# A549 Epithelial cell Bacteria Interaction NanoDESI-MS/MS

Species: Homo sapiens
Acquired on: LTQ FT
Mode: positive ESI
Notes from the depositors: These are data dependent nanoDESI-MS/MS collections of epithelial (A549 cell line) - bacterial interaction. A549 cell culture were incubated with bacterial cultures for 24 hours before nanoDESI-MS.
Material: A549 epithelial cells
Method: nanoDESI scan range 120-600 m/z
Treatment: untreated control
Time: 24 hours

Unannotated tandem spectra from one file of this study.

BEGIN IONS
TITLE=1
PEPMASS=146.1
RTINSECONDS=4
57.8 79
71.8 463
74.8 246
103.7 62
105.7 34
111.9 58
128.9 999
END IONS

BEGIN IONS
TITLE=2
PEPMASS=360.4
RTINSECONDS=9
210.1 59
214.0 220
277.9 123
279.9 61
286.0 51
288.2 39
289.0 38
290.2 41
300.0 36
300.9 156
302.0 228
303.0 105
317.0 40
319.0 47
334.1 42
337.6 116
341.1 298
342.1 527
343.0 398
344.2 92
346.0 57
350.1 39
351.1 53
352.1 41
353.1 35
354.2 999
355.3 465
356.3 286
END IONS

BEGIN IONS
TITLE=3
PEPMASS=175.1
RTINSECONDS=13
59.8 410
80.9 24
85.9 49
92.9 34
94.9 22
98.8 23
104.9 34
114.0 27
115.8 320
119.0 92
129.9 227
131.0 32
131.9 69
133.0 150
133.9 28
146.0 27
146.9 146
156.9 999
157.9 635
END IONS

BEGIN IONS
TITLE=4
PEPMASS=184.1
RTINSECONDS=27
59.8 120
70.9 26
85.8 999
124.8 297
167.0 33
END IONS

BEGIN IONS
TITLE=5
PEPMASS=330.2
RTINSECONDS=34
200.9 772
202.0 80
272.0 34
311.0 56
311.9 999
313.0 499
314.0 54
END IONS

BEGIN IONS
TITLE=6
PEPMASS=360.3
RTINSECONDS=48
191.0 72
213.9 391
228.0 127
243.9 175
248.2 171
267.1 235
281.1 74
286.0 97
292.0 128
298.7 75
301.9 434
303.1 156
314.2 86
315.1 156
317.3 74
323.8 169
332.7 94
336.1 165
338.2 127
340.6 132
341.2 619
342.0 641
343.1 557
344.4 129
351.3 105
354.2 999
355.2 308
356.3 228
END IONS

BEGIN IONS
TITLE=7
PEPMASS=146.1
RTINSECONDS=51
57.8 107
71.8 490
74.8 232
103.7 374
104.8 38
105.7 175
111.9 58
116.9 23
117.9 27
118.9 27
121.8 90
128.9 999
129.8 24
END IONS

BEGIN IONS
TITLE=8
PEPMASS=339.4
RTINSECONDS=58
110.9 23
122.9 23
124.9 21
127.9 28
134.9 28
138.9 20
141.9 29
149.0 41
156.0 31
163.0 40
170.0 40
177.0 29
184.0 44
191.0 25
198.0 50
205.0 20
212.1 57
226.1 57
240.1 61
254.1 57
268.1 51
282.1 42
303.2 539
304.2 136
321.2 999
322.2 255
END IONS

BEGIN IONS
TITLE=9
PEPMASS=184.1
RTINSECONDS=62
59.8 129
70.9 28
85.8 999
124.8 198
142.8 27
148.9 66
165.9 27
166.9 256
END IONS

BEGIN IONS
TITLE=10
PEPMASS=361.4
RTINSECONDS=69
203.1 103
214.0 318
244.9 80
250.2 96
252.1 83
269.1 70
280.0 97
288.1 198
289.1 175
292.8 122
301.4 110
302.0 75
302.9 245
303.9 253
315.1 205
323.0 78
324.1 110
324.9 314
337.8 71
342.1 486
342.9 999
344.1 738
345.2 189
346.4 71
353.5 99
354.3 219
355.2 173
356.2 416
END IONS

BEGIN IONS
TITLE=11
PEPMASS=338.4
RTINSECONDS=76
127.9 24
134.9 23
142.0 27
148.9 39
156.0 30
163.0 34
170.0 34
177.0 30
184.0 39
191.0 23
198.0 46
212.1 57
226.1 59
240.1 62
254.1 58
268.1 55
282.2 45
303.2 534
304.2 68
320.3 25
321.2 999
322.2 111
END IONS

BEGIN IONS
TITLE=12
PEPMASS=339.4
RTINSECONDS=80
110.9 22
122.9 22
124.9 22
127.9 26
134.9 28
141.9 29
148.9 41
156.0 32
163.0 41
170.0 36
177.0 31
184.0 44
191.0 27
198.0 50
205.1 22
212.1 52
226.1 57
240.1 58
254.1 60
268.1 52
282.1 44
303.2 541
304.2 136
321.2 999
322.2 249
END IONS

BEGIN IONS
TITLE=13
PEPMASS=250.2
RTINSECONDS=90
94.9 33
96.9 541
114.7 115
134.9 573
135.9 999
191.0 393
192.9 313
203.9 102
205.0 218
206.0 38
209.0 259
210.8 277
213.9 262
214.9 37
220.9 846
222.0 671
222.9 586
227.0 37
228.1 39
230.1 80
231.0 76
232.0 618
233.0 797
234.0 80
240.8 85
END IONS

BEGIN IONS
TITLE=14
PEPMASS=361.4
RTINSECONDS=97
169.9 165
208.0 71
213.9 842
235.1 135
250.1 130
262.1 78
274.3 84
287.8 70
288.9 115
290.0 102
301.1 71
302.0 184
303.0 404
303.9 309
315.8 75
326.1 118
333.1 140
341.0 119
342.2 282
343.0 783
344.0 847
345.2 121
346.5 89
352.2 181
354.2 288
355.2 320
356.2 999
357.2 92
END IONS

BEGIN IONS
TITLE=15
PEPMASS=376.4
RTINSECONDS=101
214.0 21
228.0 48
229.0 54
230.0 77
247.0 22
248.0 21
250.1 109
276.1 25
278.1 76
279.0 48
301.3 63
304.2 42
315.9 171
316.9 198
317.9 203
340.1 415
341.1 318
342.1 51
357.1 656
358.1 999
359.1 154
370.2 862
371.3 279
372.3 348
END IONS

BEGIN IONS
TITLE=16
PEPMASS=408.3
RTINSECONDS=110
249.1 63
250.1 100
266.2 193
267.1 40
319.1 21
349.2 420
361.3 397
362.3 127
363.2 71
379.0 999
380.1 192
389.3 293
390.2 363
391.1 117
END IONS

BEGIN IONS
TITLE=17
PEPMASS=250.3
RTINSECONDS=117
96.9 547
112.8 53
114.8 75
133.9 61
134.9 42
135.9 999
136.9 32
153.0 20
190.9 151
191.9 96
193.0 58
204.0 82
205.0 46
206.0 21
209.0 33
213.9 192
215.0 34
221.0 93
222.0 350
223.0 174
227.9 53
232.0 289
233.0 374
END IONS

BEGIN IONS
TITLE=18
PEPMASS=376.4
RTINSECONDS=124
185.9 186
206.9 54
214.0 29
228.0 58
229.9 328
250.2 98
259.8 66
278.0 33
278.9 70
300.0 36
301.0 76
301.8 64
315.9 234
316.9 337
318.0 203
319.1 107
322.1 44
323.0 30
331.0 26
340.0 549
341.1 349
342.0 153
342.9 29
347.8 60
357.1 659
358.0 999
359.0 352
370.3 220
END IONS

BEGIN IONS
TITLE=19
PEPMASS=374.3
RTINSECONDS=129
188.9 23
196.0 63
206.0 23
212.9 76
214.0 30
223.0 46
227.9 106
245.0 96
249.0 37
252.9 36
265.0 85
277.0 146
278.0 20
296.0 58
299.0 209
310.0 24
315.9 78
322.0 88
328.0 29
339.9 999
341.0 103
355.1 65
355.9 810
357.1 149
358.1 27
370.3 74
END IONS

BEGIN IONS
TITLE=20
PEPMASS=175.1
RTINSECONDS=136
59.8 415
111.9 20
113.9 27
115.8 335
129.9 225
133.0 20
156.9 999
157.9 645
END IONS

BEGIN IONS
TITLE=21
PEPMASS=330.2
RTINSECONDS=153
183.9 29
200.8 764
236.9 20
255.0 24
285.0 21
311.0 56
311.9 999
312.9 394
329.8 32
END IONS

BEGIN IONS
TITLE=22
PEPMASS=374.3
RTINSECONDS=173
196.0 44
213.0 50
223.0 60
228.0 85
244.9 80
249.1 35
265.0 74
277.0 121
296.0 80
299.0 234
316.0 45
322.0 83
328.0 24
340.0 999
341.0 98
355.1 172
355.9 903
357.0 317
368.1 75
370.2 342
END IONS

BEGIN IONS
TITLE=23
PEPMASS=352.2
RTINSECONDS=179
206.0 34
223.0 999
224.0 27
334.1 462
335.1 685
336.2 107
END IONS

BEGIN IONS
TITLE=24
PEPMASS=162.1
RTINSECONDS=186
59.8 999
84.9 29
101.9 256
102.8 885
104.9 47
115.9 41
118.9 33
119.9 27
132.9 65
143.8 978
144.9 32
END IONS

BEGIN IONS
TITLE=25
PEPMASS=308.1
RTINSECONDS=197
179.0 999
180.0 62
248.9 59
250.9 55
289.0 268
290.0 197
291.0 219
298.8 53
303.2 53
END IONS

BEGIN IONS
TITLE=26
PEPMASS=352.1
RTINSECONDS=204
222.9 999
333.1 202
334.0 601
335.1 311
END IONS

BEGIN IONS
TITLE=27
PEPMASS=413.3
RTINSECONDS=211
170.8 62
189.0 63
301.0 999
302.1 92
321.2 32
353.1 23
355.0 23
376.2 377
377.2 102
392.1 22
393.4 158
394.1 195
395.2 166
396.2 43
END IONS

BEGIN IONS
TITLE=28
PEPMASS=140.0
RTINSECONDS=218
56.8 46
66.9 41
68.8 95
73.9 110
78.9 35
80.7 529
82.8 157
92.9 133
94.8 253
95.9 101
96.9 239
97.8 183
98.7 594
99.9 87
110.9 211
111.9 43
116.8 63
120.9 999
121.9 134
122.9 109
END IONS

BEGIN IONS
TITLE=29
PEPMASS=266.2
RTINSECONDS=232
80.9 101
94.9 152
96.9 85
109.0 107
111.0 73
121.0 78
122.9 93
135.0 142
149.0 137
151.0 144
163.1 104
165.0 78
167.0 58
177.1 66
208.0 60
220.0 475
224.9 52
227.9 176
229.9 84
236.0 52
236.9 59
238.0 175
242.8 97
246.1 100
247.1 999
248.0 523
249.1 296
262.1 119
END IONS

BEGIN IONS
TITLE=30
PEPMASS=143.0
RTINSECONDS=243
96.9 38
101.8 999
119.8 549
124.9 246
125.9 32
END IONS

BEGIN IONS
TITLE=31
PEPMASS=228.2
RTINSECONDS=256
94.9 30
96.9 31
109.0 24
112.8 44
129.0 36
151.0 37
168.8 874
169.9 111
175.0 334
192.1 74
193.0 819
209.1 107
210.0 787
211.0 999
END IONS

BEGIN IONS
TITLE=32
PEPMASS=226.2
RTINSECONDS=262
90.8 64
98.8 140
104.8 29
114.8 50
129.0 148
134.9 115
158.8 536
165.9 52
166.9 282
168.0 39
168.9 141
170.0 23
173.0 55
178.9 36
179.9 23
181.0 48
183.0 40
184.0 43
184.9 63
191.1 252
197.0 76
197.9 56
199.0 29
207.0 622
207.9 895
209.0 999
210.0 130
225.9 35
END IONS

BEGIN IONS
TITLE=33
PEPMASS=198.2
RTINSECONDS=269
80.8 56
82.8 34
114.0 23
127.9 28
142.0 21
153.0 24
156.9 47
163.0 255
169.0 34
170.0 56
174.9 29
178.9 999
179.9 399
181.0 585
182.0 28
END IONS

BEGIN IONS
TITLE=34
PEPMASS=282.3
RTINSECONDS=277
134.0 39
211.0 74
223.9 54
248.1 120
254.0 22
264.1 466
265.0 999
266.0 687
267.0 279
END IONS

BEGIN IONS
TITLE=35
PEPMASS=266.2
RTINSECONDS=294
95.0 62
96.9 60
135.0 58
149.0 48
150.9 150
167.0 55
195.0 43
207.0 48
207.9 123
209.0 107
219.0 155
220.1 244
221.0 187
222.1 94
226.0 56
228.0 62
236.1 108
237.0 137
238.1 409
239.0 226
246.0 201
247.2 717
248.1 999
249.1 679
250.9 74
255.8 138
262.0 273
266.0 126
END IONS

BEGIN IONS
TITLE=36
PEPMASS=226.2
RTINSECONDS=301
94.9 32
109.0 30
111.0 21
113.9 31
128.0 42
129.0 45
135.0 40
142.0 41
149.0 25
156.0 34
170.1 33
173.1 69
191.0 480
198.0 25
207.0 97
208.0 999
209.0 853
210.0 24
225.9 44
END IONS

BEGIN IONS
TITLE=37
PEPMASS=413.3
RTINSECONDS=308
170.9 43
188.9 40
301.0 979
354.9 22
376.2 999
377.2 110
393.7 575
394.3 226
395.2 185
396.1 71
END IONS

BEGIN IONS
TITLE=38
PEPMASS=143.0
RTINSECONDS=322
82.8 38
96.9 100
99.9 23
100.8 29
101.8 999
119.8 611
123.9 27
124.9 632
125.9 63
END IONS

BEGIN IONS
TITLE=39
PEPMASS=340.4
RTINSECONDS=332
149.0 24
155.9 21
163.0 23
164.1 25
184.0 22
185.0 23
192.1 20
198.0 24
199.1 28
212.1 26
213.1 36
226.1 22
227.1 40
241.1 40
255.2 40
269.2 38
283.2 37
304.2 570
305.2 63
321.2 42
322.2 999
323.2 141
END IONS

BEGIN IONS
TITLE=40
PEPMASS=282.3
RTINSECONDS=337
134.0 44
166.8 22
169.9 75
213.9 167
223.9 285
247.1 195
248.1 107
264.1 385
265.1 999
266.1 761
267.0 192
END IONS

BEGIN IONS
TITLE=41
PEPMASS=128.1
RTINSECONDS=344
69.9 23
71.9 30
81.9 41
82.9 171
83.8 453
85.9 86
99.9 32
100.9 43
108.9 29
109.9 212
110.8 525
111.9 999
END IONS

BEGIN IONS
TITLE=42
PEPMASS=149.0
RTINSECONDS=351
80.7 123
92.9 154
101.8 183
105.9 21
106.8 201
119.8 77
120.9 303
129.8 999
130.8 212
132.9 22
END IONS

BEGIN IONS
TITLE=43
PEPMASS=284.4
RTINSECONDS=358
87.9 184
102.0 310
115.9 46
214.1 43
266.1 421
267.0 999
267.9 158
END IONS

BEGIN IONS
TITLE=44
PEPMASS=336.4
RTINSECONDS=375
123.0 54
151.0 27
163.0 26
165.0 28
175.1 35
179.1 47
205.2 28
207.2 47
221.1 64
223.0 29
224.0 57
235.1 43
237.0 26
238.2 27
251.0 29
279.2 49
299.2 192
301.2 373
308.0 27
317.2 850
318.1 368
319.2 999
END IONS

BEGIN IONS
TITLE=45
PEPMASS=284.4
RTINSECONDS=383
87.9 434
95.0 22
96.9 46
101.9 634
106.9 27
116.0 321
125.0 48
130.1 80
134.0 21
135.0 163
144.1 135
158.1 146
172.1 107
186.1 79
200.1 240
211.1 21
213.1 49
214.2 182
228.1 102
242.2 21
248.2 374
256.0 121
265.1 198
266.2 999
267.0 328
268.0 156
END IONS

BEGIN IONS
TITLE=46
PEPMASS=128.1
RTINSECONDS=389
69.9 33
82.8 248
83.8 135
85.8 147
108.8 35
109.9 68
110.8 999
111.9 67
END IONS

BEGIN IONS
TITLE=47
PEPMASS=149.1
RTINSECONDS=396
80.7 391
92.8 190
101.8 174
105.8 43
106.8 252
107.9 21
119.8 134
120.9 311
129.8 999
130.8 220
END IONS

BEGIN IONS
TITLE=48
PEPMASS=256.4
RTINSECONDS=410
80.9 61
87.9 999
96.9 92
101.9 873
116.0 456
130.0 213
135.0 27
144.0 186
158.1 106
172.1 181
186.1 143
196.8 381
198.8 850
200.1 63
210.0 122
211.0 228
211.8 27
213.0 224
215.0 135
219.0 185
220.0 109
221.0 178
229.0 70
233.9 170
237.0 107
238.0 617
239.0 762
240.1 179
END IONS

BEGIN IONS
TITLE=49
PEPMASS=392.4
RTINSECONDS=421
163.9 40
192.0 26
222.1 50
236.1 447
250.1 847
251.1 66
261.0 38
262.1 480
263.1 55
264.2 322
276.1 205
278.1 41
280.1 66
281.2 50
293.4 50
294.3 749
295.2 102
322.9 25
332.0 30
333.0 87
333.9 56
335.0 89
347.2 57
355.9 27
356.9 40
373.2 270
374.2 999
375.2 321
END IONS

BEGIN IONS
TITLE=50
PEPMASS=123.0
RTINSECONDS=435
56.8 93
66.8 173
78.9 31
80.8 999
81.7 518
92.9 31
93.9 84
94.8 240
99.8 140
103.8 45
104.9 20
105.8 25
107.0 24
END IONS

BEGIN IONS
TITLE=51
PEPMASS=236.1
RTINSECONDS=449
80.9 176
94.9 191
109.0 204
123.0 164
132.8 445
135.0 188
152.0 417
164.9 140
166.0 155
175.0 251
176.9 182
179.0 999
180.0 249
189.0 199
191.0 187
192.0 109
193.0 212
194.9 324
200.0 106
206.1 150
207.0 231
208.1 156
209.0 115
212.0 125
212.9 366
217.0 799
218.0 498
219.0 794
END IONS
